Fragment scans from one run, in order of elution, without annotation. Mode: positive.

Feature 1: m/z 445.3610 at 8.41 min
W (below 5%): 149.0949, 189.0931, 231.1388, 191.1068, 151.0746, 217.1237
M (5-25%): 203.1066, 166.0939, 177.0902, 137.0952
Vs (above 60% of base peak): 165.0897

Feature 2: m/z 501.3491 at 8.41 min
W (below 5%): 181.0771, 499.2220, 105.0720, 121.0987, 327.0608
M (5-25%): 177.0533, 323.9884, 197.0762
S (25-60%): 499.3715
Vs (above 60% of base peak): 501.3505

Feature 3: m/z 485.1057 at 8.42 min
W (below 5%): 482.3922, 145.1085, 184.9766
M (5-25%): 301.0567, 165.0934, 321.2786, 483.3588, 226.0444, 225.0419, 322.2834, 227.0414, 253.1382, 195.1386, 225.0629, 252.0412, 97.0950, 283.0532
Vs (above 60% of base peak): 485.1121

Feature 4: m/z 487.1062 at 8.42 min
W (below 5%): 321.2748, 121.0989, 229.0358
S (25-60%): 485.1126
Vs (above 60% of base peak): 485.3607

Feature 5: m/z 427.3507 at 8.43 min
W (below 5%): 189.1209, 190.0925, 219.1371, 107.0828
M (5-25%): 204.1101, 149.0967, 166.0946, 177.0923, 191.1063, 231.1373, 137.0926, 217.1218, 151.0716, 427.3552, 205.1183
S (25-60%): 189.0903
Vs (above 60% of base peak): 165.0907, 203.1072

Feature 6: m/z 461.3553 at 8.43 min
M (5-25%): 166.0968, 229.1218, 149.0950, 204.1096, 223.0635, 191.0700, 281.0542, 191.1066, 243.1362, 178.0974, 426.3485, 300.0608, 444.3617, 231.1364
S (25-60%): 225.0416, 299.0626
Vs (above 60% of base peak): 203.1068, 165.0902

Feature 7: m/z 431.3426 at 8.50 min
W (below 5%): 189.0888, 136.0751, 175.1193, 178.0939, 133.1057, 205.1194, 177.0910, 123.0808, 147.0802, 193.1175, 97.1003
M (5-25%): 152.0782, 191.1082, 165.0893, 203.1111, 231.1357, 188.0661
Vs (above 60% of base peak): 151.0741

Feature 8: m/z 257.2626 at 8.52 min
M (5-25%): 158.1510, 214.2133, 116.1024, 130.1188, 186.1849, 200.1958, 144.1395, 194.8694, 180.9554, 91.0558, 232.9365, 237.8812, 228.8884
S (25-60%): 88.0734
Vs (above 60% of base peak): 102.0893

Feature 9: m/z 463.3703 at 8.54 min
W (below 5%): 177.0922, 226.0473, 445.3563, 190.1012, 191.1053, 187.1108, 225.0419
M (5-25%): 166.0933, 206.1259, 203.1052, 444.3564, 164.0794, 178.0984, 204.1160, 137.0926
S (25-60%): 149.0959
Vs (above 60% of base peak): 165.0904, 205.1213

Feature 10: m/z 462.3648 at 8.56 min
W (below 5%): 190.0987, 299.0553, 226.0482, 191.1066, 205.0915, 137.1333, 179.0672, 143.0830
M (5-25%): 206.1268, 166.0980, 203.1068, 149.0923, 444.3634, 164.0820, 178.0941, 179.1023
S (25-60%): 165.0890
Vs (above 60% of base peak): 205.1222

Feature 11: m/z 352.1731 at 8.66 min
M (5-25%): 187.0046, 181.0332, 311.1848, 153.0205, 176.9831, 327.1612, 140.9817
S (25-60%): 185.0114, 157.0139, 170.9944, 142.9984, 199.0257, 203.0197, 191.0012, 130.9965, 116.9834
Vs (above 60% of base peak): 189.0044, 174.9898

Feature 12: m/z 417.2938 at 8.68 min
W (below 5%): 399.2860, 189.0899, 400.2967, 175.1115, 187.1105, 219.1361, 163.1109, 189.1257, 217.1218
M (5-25%): 205.1217, 177.0898, 166.0926, 191.1057, 164.0827, 137.0956, 203.1047, 149.0947
Vs (above 60% of base peak): 165.0902

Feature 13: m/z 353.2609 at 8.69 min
M (5-25%): 161.0080, 143.0017, 140.9819, 130.9993, 187.0083, 195.0680, 165.0219, 167.0360
S (25-60%): 174.9914, 190.9999, 185.0076, 203.0215, 199.0276, 157.0175, 181.0530, 153.0223, 170.9964
Vs (above 60% of base peak): 189.0044

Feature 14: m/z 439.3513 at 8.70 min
M (5-25%): 277.2116, 204.1806, 201.1636, 205.1949, 149.1312, 135.1154, 147.1163, 107.0841, 133.1000, 121.0997, 161.1322, 109.0993, 175.1465, 163.1465, 119.0846
S (25-60%): 189.1638, 191.1790
Vs (above 60% of base peak): 203.1787

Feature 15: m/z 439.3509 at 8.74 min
M (5-25%): 133.0994, 205.1938, 135.1157, 201.1637, 149.1314, 204.1831, 121.1003, 119.0824, 107.0832, 215.1777, 163.1494, 109.0985, 175.1493, 147.1163, 153.0915
S (25-60%): 189.1637
Vs (above 60% of base peak): 203.1791, 191.1785

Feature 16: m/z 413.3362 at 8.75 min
M (5-25%): 311.1852, 205.1252, 165.0898, 175.1446, 163.1481, 163.1135, 329.1814, 107.0862, 205.1587, 187.1494, 137.1369, 193.1176, 147.1117, 312.1929, 325.1570, 294.1966
S (25-60%): 191.1065
Vs (above 60% of base peak): 151.0748

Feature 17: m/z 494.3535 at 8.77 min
W (below 5%): 91.0576, 157.0974, 109.0981, 494.3476, 377.1914, 251.1275, 291.1766, 337.2092, 187.1096, 477.3459, 191.0019, 343.1415
M (5-25%): 323.3512, 340.3557, 155.0115, 420.3172, 161.1315
Vs (above 60% of base peak): 322.3450

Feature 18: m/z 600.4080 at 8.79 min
M (5-25%): 159.1155, 189.1275, 233.1532
S (25-60%): 157.1013, 352.2394, 303.1957, 203.1415, 145.1001, 185.1297, 147.0807, 143.0852, 163.1122, 365.2450, 171.1176, 211.1469, 223.1491
Vs (above 60% of base peak): 221.1533, 165.0901

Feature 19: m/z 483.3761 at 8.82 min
M (5-25%): 481.3668, 203.1781, 189.1623, 425.3819, 207.1754, 217.1943, 147.1146, 191.1773, 123.1111, 271.2454, 119.0835, 407.3598, 145.0664, 207.0931, 133.0997, 321.2713, 195.1041
Vs (above 60% of base peak): 483.3776

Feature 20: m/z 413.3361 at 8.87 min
M (5-25%): 313.2018, 331.2156, 165.0910, 149.0966, 163.1132, 166.0986, 161.0946, 203.1082, 219.1365, 413.3407, 209.0767, 137.0552, 187.1120, 192.1118
S (25-60%): 191.1049, 177.0892
Vs (above 60% of base peak): 151.0746, 205.1218

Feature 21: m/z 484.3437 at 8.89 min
M (5-25%): 482.3609, 159.1193, 481.3341, 202.0608, 482.4077, 227.1008, 223.0946, 319.1777, 135.0766, 187.0710, 215.1747, 186.0632, 213.0882, 225.0983, 283.2625
S (25-60%): 481.3641, 322.2842
Vs (above 60% of base peak): 321.2734

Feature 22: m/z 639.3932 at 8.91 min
W (below 5%): 273.1870, 296.1899, 210.0850, 359.2370
M (5-25%): 621.4041, 313.2693, 622.3856, 637.4316, 547.3382, 485.3154
Vs (above 60% of base peak): 639.4018

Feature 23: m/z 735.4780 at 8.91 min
W (below 5%): 677.4793, 195.0671, 329.1980, 284.9980, 213.0122, 165.0910, 184.0731, 192.1142, 360.3029, 437.1883
Vs (above 60% of base peak): 735.4843

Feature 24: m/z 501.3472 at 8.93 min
M (5-25%): 499.3284, 107.0832, 143.0582, 147.1140, 228.9374, 81.0676, 243.1425, 207.1425, 149.1311
S (25-60%): 499.3754
Vs (above 60% of base peak): 501.3543

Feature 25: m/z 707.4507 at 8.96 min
W (below 5%): 705.4371, 285.0072, 534.5042, 126.0936, 151.0746, 165.0919, 215.0965, 263.2063, 125.0585, 271.0908, 331.2322, 435.3068
M (5-25%): 584.3846, 595.4694
S (25-60%): 583.3862, 707.4561
Vs (above 60% of base peak): 582.3787

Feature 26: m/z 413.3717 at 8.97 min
W (below 5%): 121.0981, 413.3758
M (5-25%): 175.1118, 150.0983, 190.1309, 174.1033, 203.1411
Vs (above 60% of base peak): 149.0949, 189.1268

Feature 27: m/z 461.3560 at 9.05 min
W (below 5%): 162.0181, 163.1086, 445.3673, 229.1681, 109.1001, 247.2071, 187.1118
M (5-25%): 149.0949, 205.1206, 444.3569, 177.0905, 191.1043, 166.0945, 203.1088, 164.0814, 179.0677, 200.1222
Vs (above 60% of base peak): 165.0906

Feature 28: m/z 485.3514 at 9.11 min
W (below 5%): 187.0782, 186.0646, 323.2892, 482.3598, 209.0773
M (5-25%): 322.2787, 483.3429
Vs (above 60% of base peak): 321.2762, 485.3586

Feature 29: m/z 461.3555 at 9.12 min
W (below 5%): 109.0981, 203.1053, 445.3609, 163.1133, 443.3547, 219.1367, 137.0933, 175.1111, 426.3494, 123.1156
M (5-25%): 205.1213, 164.0821, 177.0899, 166.0943, 444.3592, 191.1055, 149.0956
Vs (above 60% of base peak): 165.0901

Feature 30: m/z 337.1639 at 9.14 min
M (5-25%): 225.0401, 167.0031
S (25-60%): 185.0101, 131.0001, 169.0158, 140.9842, 157.0128, 176.9841, 201.0097, 191.0000, 170.9966, 154.9994, 199.0007, 153.0203, 142.9982, 199.0229
Vs (above 60% of base peak): 174.9890, 189.0062

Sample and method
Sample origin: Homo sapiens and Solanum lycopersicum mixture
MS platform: maXis
Material: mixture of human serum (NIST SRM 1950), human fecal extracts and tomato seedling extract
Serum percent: 25
Extract: 70/30 methanol/water, SPE Oasis HLB
Title: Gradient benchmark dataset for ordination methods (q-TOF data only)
